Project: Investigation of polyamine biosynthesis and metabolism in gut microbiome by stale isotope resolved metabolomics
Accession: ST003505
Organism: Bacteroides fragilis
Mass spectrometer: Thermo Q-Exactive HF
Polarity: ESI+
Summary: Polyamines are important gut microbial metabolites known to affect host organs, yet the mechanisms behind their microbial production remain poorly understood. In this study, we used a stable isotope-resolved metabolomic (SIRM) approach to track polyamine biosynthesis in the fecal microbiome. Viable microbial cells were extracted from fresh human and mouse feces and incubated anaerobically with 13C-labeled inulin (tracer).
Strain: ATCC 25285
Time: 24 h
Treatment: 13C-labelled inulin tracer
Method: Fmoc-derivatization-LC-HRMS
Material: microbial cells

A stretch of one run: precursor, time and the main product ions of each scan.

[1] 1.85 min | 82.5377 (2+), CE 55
strong (>30%): 56.966 71.030
medium (5-30%): 55.055 56.050 59.522 62.025 71.530 72.029 80.035 81.034 82.538 100.025 118.035
weak (<5%): 67.511 76.516

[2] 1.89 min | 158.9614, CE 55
strong (>30%): 78.998 97.008 106.992 125.003
medium (5-30%): 55.935 120.024
weak (<5%): 60.987 72.938 130.008 148.019

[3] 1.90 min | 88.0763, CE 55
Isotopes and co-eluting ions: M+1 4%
strong (>30%): 88.076
weak (<5%): 54.916 70.066 71.014

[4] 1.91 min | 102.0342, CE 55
strong (>30%): 97.008
medium (5-30%): 60.987 78.998

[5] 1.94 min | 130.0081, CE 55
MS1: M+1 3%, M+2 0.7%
strong (>30%): 97.008
medium (5-30%): 60.987 78.998 120.024
weak (<5%): 102.014

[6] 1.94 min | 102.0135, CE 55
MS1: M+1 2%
strong (>30%): 78.998 97.008
medium (5-30%): 60.987

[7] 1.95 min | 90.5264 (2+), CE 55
strong (>30%): 56.966 68.953 113.964
medium (5-30%): 58.506 58.660 65.040 67.511 71.227 71.930 72.419 72.938 76.516 79.019 87.005 88.024 98.513 108.959 115.965 131.975 154.990
weak (<5%): 73.437 104.776

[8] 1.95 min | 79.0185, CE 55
strong (>30%): 56.966
medium (5-30%): 60.987 67.511 76.516 79.019
weak (<5%): 58.505 60.045 79.022

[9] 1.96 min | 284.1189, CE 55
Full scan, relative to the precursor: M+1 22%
strong (>30%): 130.065 161.050 203.097 261.102
medium (5-30%): 55.929 56.966 71.062 72.914 84.960 97.008 99.975 133.019 153.122 176.014 185.087 210.001 215.852 231.092 232.922 243.092

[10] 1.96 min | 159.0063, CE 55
strong (>30%): 97.008 125.003
medium (5-30%): 55.935 78.998 106.992 120.024 130.008 148.019

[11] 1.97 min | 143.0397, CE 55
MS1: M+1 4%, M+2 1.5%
strong (>30%): 78.998 97.008 120.024
medium (5-30%): 80.868 89.942 101.915 102.013 130.007 138.034

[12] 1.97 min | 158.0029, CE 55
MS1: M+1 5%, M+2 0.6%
strong (>30%): 78.998 97.008 106.992 125.003
medium (5-30%): 120.024
weak (<5%): 60.987 130.008 148.019

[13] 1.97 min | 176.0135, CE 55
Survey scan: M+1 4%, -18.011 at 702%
strong (>30%): 97.008 106.992 125.003
medium (5-30%): 78.998 84.960 120.024 121.008 130.008 138.034 139.018 148.019 148.055 166.066 171.026 176.014
weak (<5%): 56.966 60.987 91.055 130.065 157.904 166.029

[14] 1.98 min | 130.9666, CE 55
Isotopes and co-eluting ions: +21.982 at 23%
strong (>30%): 97.008
medium (5-30%): 60.987 71.930 78.998 120.024

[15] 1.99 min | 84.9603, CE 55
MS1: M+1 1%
strong (>30%): 56.966 84.960
medium (5-30%): 71.953
weak (<5%): 69.034

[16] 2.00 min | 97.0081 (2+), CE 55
strong (>30%): 55.935 56.966 97.008
medium (5-30%): 66.952 67.453 67.953 68.453 70.066 72.938 78.998 120.024
weak (<5%): 55.055 63.308 68.050 68.476 69.046 77.503 79.055 128.951

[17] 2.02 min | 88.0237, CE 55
strong (>30%): 76.904

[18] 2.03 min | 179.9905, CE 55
strong (>30%): 152.062 153.070 174.985 178.078
medium (5-30%): 156.975
weak (<5%): 97.008 151.908 169.065

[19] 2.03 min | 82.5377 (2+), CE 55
strong (>30%): 71.030
medium (5-30%): 55.055 56.966 62.025 67.511 71.530 72.029 80.035 82.538 100.025 118.035
weak (<5%): 56.050 59.522 76.516 148.969

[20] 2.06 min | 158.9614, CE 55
strong (>30%): 78.998 97.008 106.992 125.003
medium (5-30%): 120.024
weak (<5%): 55.935 130.008 148.019

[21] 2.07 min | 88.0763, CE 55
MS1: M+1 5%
strong (>30%): 88.076
weak (<5%): 63.066 66.952 70.066 70.911 71.013

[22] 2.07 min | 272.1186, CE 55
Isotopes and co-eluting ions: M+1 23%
strong (>30%): 84.960 134.039 148.019 155.900 157.904 160.055 162.070 176.014 176.086 186.070 188.086 203.097 228.954 231.092 244.949 249.103
medium (5-30%): 71.038 78.998 97.008 189.045 234.964 244.116

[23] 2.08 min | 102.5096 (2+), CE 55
strong (>30%): 78.998 97.008
medium (5-30%): 60.987 120.024

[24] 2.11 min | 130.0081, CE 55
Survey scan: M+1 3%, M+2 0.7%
strong (>30%): 97.008
medium (5-30%): 60.987 78.998 120.024
weak (<5%): 102.014

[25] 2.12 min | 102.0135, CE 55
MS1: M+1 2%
strong (>30%): 78.998 97.008
medium (5-30%): 60.987

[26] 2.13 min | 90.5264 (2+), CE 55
strong (>30%): 56.966 68.953 113.964
medium (5-30%): 65.039 67.511 71.930 72.938 76.516 87.005 88.024 98.512 108.959 115.964 131.974
weak (<5%): 65.932 68.359 68.381 68.395 74.192 79.018 88.005 107.476

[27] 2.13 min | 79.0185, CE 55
strong (>30%): 56.966
medium (5-30%): 60.987 67.511 76.516
weak (<5%): 58.505 79.018

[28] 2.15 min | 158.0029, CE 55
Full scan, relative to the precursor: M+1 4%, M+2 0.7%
strong (>30%): 78.998 97.008 106.992 125.003
medium (5-30%): 120.024
weak (<5%): 60.987 130.008 148.019

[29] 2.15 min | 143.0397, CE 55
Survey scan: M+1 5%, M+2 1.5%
strong (>30%): 97.008 120.024 138.034
medium (5-30%): 59.061 78.998 85.041 102.013 143.040

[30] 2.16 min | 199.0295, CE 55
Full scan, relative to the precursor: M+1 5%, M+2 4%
strong (>30%): 70.066 97.008 174.985 176.014
medium (5-30%): 74.097 78.998 106.992 120.024 121.008 125.003 125.071 139.018 148.019 153.102 154.074 156.975 167.050 175.985 194.024 195.045 199.030
weak (<5%): 149.039

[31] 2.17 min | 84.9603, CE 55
strong (>30%): 56.966 84.960
medium (5-30%): 71.953
weak (<5%): 56.050

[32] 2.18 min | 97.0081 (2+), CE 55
strong (>30%): 55.935 56.966 97.008
medium (5-30%): 67.453 67.952 68.050 68.453 69.034 70.066 72.938 78.998 79.055 105.976 120.024
weak (<5%): 55.019 65.442 65.445 66.952 77.108 90.949 106.436 151.346

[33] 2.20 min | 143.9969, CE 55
strong (>30%): 62.930 78.998 84.960 97.008 120.024 121.966 138.034
medium (5-30%): 57.921 118.965

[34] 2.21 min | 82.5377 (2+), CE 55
strong (>30%): 71.030 80.035
medium (5-30%): 55.055 56.050 56.966 59.522 62.025 71.530 72.029 82.538 100.025 118.035
weak (<5%): 67.511 76.516 80.058 121.958 123.041

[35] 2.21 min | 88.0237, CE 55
strong (>30%): 60.890 70.066 88.022

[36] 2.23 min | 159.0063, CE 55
strong (>30%): 97.008 125.003
medium (5-30%): 55.935 78.998 106.992 120.024 130.008 148.019

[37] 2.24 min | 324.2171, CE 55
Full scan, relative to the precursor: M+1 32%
strong (>30%): 56.020 56.966 59.901 63.066 71.059 71.063 73.993 74.069 74.105 119.992 174.006 179.086 297.099

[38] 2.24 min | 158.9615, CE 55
strong (>30%): 78.998 97.008 106.992 125.003
medium (5-30%): 120.024
weak (<5%): 55.935 60.987 130.008 148.018

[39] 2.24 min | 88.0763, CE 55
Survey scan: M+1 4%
strong (>30%): 88.076
weak (<5%): 54.029 67.952 70.066

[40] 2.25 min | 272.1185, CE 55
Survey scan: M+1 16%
strong (>30%): 84.960 120.024 134.040 162.071 176.087 203.098 203.958 231.092 244.949 249.104
medium (5-30%): 97.008 122.039 150.071 151.055 157.904 160.055 176.014 188.086 200.959 216.954 229.076 272.118

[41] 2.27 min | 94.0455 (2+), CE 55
strong (>30%): 67.055 90.531 91.002 91.055 91.482 92.000 99.537 104.908 121.958 130.958 148.969 150.966
medium (5-30%): 62.963 65.429 65.548 65.634 68.186 70.940 77.039 102.510 102.990 132.955

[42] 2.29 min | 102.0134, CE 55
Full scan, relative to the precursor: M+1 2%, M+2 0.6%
strong (>30%): 78.998 97.008
medium (5-30%): 60.987

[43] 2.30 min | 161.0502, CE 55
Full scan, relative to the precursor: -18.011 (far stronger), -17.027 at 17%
strong (>30%): 97.008 138.034
medium (5-30%): 78.998 105.070 114.971 120.024 151.000 151.055 161.050
weak (<5%): 56.966 84.960 91.055 125.003 133.044 137.987 146.031

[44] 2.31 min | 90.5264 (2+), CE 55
strong (>30%): 56.966 68.953 113.964
medium (5-30%): 65.039 65.450 67.511 71.026 71.930 72.938 76.516 79.018 87.005 101.597 115.964 116.481 131.974
weak (<5%): 55.250 60.607 62.064 65.496 67.025 130.148

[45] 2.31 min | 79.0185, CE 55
strong (>30%): 56.966
medium (5-30%): 58.505 60.987 67.511 76.516 79.019
weak (<5%): 79.022

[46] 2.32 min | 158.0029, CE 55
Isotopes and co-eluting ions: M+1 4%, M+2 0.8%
strong (>30%): 78.998 97.008 106.992 125.003
medium (5-30%): 120.024
weak (<5%): 130.008 148.019

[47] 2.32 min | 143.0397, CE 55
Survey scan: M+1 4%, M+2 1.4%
strong (>30%): 97.008 120.024
medium (5-30%): 56.084 60.987 65.007 78.998 84.960 102.013 138.034 143.040

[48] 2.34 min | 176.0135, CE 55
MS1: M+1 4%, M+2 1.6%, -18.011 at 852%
strong (>30%): 97.008 106.992 125.003
medium (5-30%): 78.998 120.024 121.008 130.008 138.034 148.019 148.055 166.066 176.014
weak (<5%): 56.966 91.055 130.065 139.018 157.904 171.026

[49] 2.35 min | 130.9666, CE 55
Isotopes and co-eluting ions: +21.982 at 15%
strong (>30%): 97.008
medium (5-30%): 60.987 71.930 78.998 120.024
weak (<5%): 89.940 102.013 107.951

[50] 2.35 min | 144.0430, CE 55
strong (>30%): 62.930 84.960 97.008 120.024 121.967
medium (5-30%): 78.998 102.971 103.956 116.972 120.981 121.008 138.034 139.018
weak (<5%): 56.966 69.034 96.864 100.018 102.893 108.896 117.070 122.020 144.044

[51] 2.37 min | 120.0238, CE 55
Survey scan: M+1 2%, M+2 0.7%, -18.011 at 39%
strong (>30%): 78.998 91.055 97.008 103.055 120.024
medium (5-30%): 71.105

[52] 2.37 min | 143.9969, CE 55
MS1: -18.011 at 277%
strong (>30%): 62.930 78.998 84.960 97.008 120.024 121.966
medium (5-30%): 60.987 71.926 85.984 138.034

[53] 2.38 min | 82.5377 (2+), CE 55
strong (>30%): 56.966 71.030
medium (5-30%): 55.055 56.050 62.025 67.511 71.530 72.029 80.035 82.538 100.025
weak (<5%): 81.034 91.543 94.046 118.035 148.969

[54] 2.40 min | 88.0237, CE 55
strong (>30%): 66.952 67.952 70.066 72.045 88.022

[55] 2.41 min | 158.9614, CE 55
strong (>30%): 78.998 97.008 106.992 125.003
medium (5-30%): 120.024
weak (<5%): 55.935 60.987 130.008 148.019

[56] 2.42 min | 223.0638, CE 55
strong (>30%): 178.971
medium (5-30%): 134.981 150.976 166.971 184.982 194.966
weak (<5%): 91.055 93.071 156.987 171.003 196.982

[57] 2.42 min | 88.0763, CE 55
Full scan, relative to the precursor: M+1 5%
strong (>30%): 88.076
weak (<5%): 56.050 70.066 71.068

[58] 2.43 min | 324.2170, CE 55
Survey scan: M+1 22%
strong (>30%): 57.997 70.882 70.917 70.964 77.076 84.889 87.934 136.095 178.078 179.086 262.013

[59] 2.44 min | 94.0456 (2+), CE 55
strong (>30%): 67.055 90.531 91.002 91.482 99.537 100.487 104.908 121.958 130.958 148.969
medium (5-30%): 53.040 55.055 56.966 65.692 65.759 81.526 82.477 91.055 92.521 132.956 138.951 150.966

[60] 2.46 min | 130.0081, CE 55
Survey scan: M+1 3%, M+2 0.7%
strong (>30%): 97.008
medium (5-30%): 60.987 78.998 120.024

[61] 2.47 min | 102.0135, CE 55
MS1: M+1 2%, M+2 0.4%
strong (>30%): 78.998 97.008
medium (5-30%): 60.987

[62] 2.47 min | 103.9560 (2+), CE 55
strong (>30%): 62.930 97.008
medium (5-30%): 78.998 120.024 121.967
weak (<5%): 60.987 95.050 121.027 122.020 206.899

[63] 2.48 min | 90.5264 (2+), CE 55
strong (>30%): 56.966 68.953 113.964
medium (5-30%): 65.039 67.511 71.930 72.938 76.516 79.018 87.005 115.965 131.974
weak (<5%): 63.129 64.473 65.749 98.649 129.260 132.204 134.039 163.462 165.022 171.456
